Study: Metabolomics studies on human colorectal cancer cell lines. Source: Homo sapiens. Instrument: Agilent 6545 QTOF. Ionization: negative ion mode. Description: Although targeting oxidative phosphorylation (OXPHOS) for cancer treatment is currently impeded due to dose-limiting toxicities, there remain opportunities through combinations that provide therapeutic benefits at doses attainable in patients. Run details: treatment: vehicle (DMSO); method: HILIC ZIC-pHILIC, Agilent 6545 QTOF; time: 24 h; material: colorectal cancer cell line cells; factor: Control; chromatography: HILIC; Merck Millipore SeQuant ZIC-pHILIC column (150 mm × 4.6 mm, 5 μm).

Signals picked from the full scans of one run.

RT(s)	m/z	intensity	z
753	72.056	5.1e3	-
753	394.998	4.9e3	-
753	247.448	2.8e3	-
753	231.043	2.2e3	-
754	104.048	4.6e3	-
754	231.021	4.3e3	-
757	416.111	3.1e3	-
757	238.128	3.0e3	-
757	217.107	2.6e3	-
757	117.039	2.6e3	-
758	418.099	3.6e3	-
759	173.098	3.8e3	-
759	191.017	2.1e3	-
760	173.082	7.3e3	-
760	301.120	4.4e3	-
760	168.028	3.1e3	-
760	301.139	2.5e3	-
761	326.033	2.7e3	-
762	247.452	2.7e3	-
762	311.188	2.3e3	-
765	124.991	1.1e4	-
765	435.106	3.3e3	-
765	147.029	2.8e3	-
765	352.098	5.6e3	-
765	125.005	5.1e3	-
765	326.031	3.1e3	-
766	187.062	4.6e3	-
766	436.086	2.5e3	-
767	560.900	8.3e3	-
767	189.041	6.7e3	-
769	233.021	6.6e3	-
769	319.098	6.4e3	1
769	323.010	3.7e3	-
771	258.941	3.0e3	-
772	150.054	4.0e3	-
773	322.029	9.7e3	1
773	113.061	6.1e3	-
773	113.074	3.9e3	-
773	603.987	2.6e3	-
773	293.114	3.7e3	-
773	100.040	3.3e3	-
773	242.961	2.2e3	-
774	188.035	8.8e3	-
774	149.061	4.6e3	-
774	188.052	4.4e3	-
774	231.004	3.9e3	-
774	436.087	2.6e3	-
775	281.002	4.1e3	-
775	233.039	3.7e3	-
775	374.137	3.0e3	-
775	544.992	2.3e3	-
775	293.196	2.2e3	-
776	189.093	3.5e3	-
776	265.057	3.3e3	-
777	374.115	5.8e3	-
777	324.008	2.9e3	-
778	322.030	9.0e3	-
778	189.077	6.0e3	-
778	96.978	4.2e3	-
778	96.990	2.4e3	-
778	429.154	4.8e3	-
778	177.034	2.3e3	-
779	252.034	2.4e3	-
779	326.034	2.3e3	-
779	241.038	2.1e3	-
780	225.064	9.7e3	1
780	225.083	4.7e3	-
780	694.958	2.1e3	-
781	204.086	9.8e3	1
781	127.091	9.5e3	-
781	429.178	2.6e3	-
782	128.079	2.6e3	-
782	116.065	2.2e3	-
782	112.028	2.2e3	-
782	377.047	6.0e3	1
782	92.026	2.2e3	-
782	191.017	2.1e3	-
783	157.065	1.1e4	-
783	377.069	2.7e3	-
784	281.002	3.9e3	-
784	233.039	2.3e3	-
785	174.957	3.3e3	-
785	331.025	2.8e3	-
786	171.012	3.6e3	-
786	325.206	2.1e3	-
786	139.015	2.5e3	-
786	544.992	2.2e3	-
788	187.114	4.0e3	-
788	187.097	8.5e3	-
788	170.997	6.3e3	-
788	231.088	2.9e3	-
789	157.025	8.4e3	-
789	188.097	2.2e3	-
790	784.149	3.2e3	-
790	113.036	3.1e3	-
790	353.082	3.0e3	-
790	430.972	2.1e3	-
792	192.034	3.8e3	-
792	100.934	2.8e3	-
793	352.098	7.6e3	-
